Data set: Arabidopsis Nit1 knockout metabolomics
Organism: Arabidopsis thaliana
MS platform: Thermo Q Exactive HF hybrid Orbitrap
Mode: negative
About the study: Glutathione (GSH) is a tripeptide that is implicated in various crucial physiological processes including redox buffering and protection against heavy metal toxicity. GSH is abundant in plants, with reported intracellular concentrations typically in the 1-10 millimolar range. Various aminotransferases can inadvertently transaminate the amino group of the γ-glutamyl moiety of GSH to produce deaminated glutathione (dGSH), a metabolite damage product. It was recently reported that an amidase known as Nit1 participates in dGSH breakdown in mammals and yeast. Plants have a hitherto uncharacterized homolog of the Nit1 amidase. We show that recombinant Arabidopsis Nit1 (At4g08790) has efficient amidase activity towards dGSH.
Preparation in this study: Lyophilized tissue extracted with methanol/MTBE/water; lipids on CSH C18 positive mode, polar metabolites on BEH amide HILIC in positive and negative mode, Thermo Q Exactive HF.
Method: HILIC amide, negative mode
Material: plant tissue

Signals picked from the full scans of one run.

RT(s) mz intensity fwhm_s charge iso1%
483 425.035 3.3e5 2 - -
483 581.086 2.8e5 2 1 27
483 389.059 2.3e5 2 - -
484 239.077 1.4e6 3 1 8
484 210.007 1.2e6 2 - -
484 449.152 8.5e5 2 1 19
484 275.054 5.3e5 2 - -
484 113.023 1.9e5 7 - -
484 112.985 6.9e5 3 - -
487 274.055 2.8e5 6 - -
487 110.984 7.8e5 5 - -
487 186.038 5.7e5 6 - -
487 223.028 5.5e5 5 - -
487 173.092 3.9e5 2 - -
487 78.958 2.3e5 6 - -
487 419.141 1.9e5 4 - -
487 350.107 1.9e5 4 - -
488 133.040 1.4e6 2 1 3
488 89.023 1.4e6 3 - -
488 203.028 1.3e6 4 - -
488 133.007 1.1e6 3 - -
488 204.087 5.8e5 2 - -
488 195.962 3.1e5 5 - -
488 250.039 3.1e5 5 - -
488 275.065 3.0e5 3 - -
488 308.992 3.0e5 5 - -
488 133.023 2.8e5 5 - -
488 251.016 2.2e5 3 - -
488 85.028 1.9e5 6 - -
488 385.044 1.9e5 3 - -
488 252.025 1.8e5 3 - -
488 119.053 2.1e6 3 1 17
488 259.091 1.8e6 3 1 10
488 305.045 1.5e6 3 1 12
488 72.992 7.0e5 3 - -
488 72.008 3.6e5 3 - -
488 189.003 3.1e5 3 - -
488 258.979 2.3e5 3 - -
488 176.009 1.9e5 3 - -
489 208.061 2.1e6 3 - -
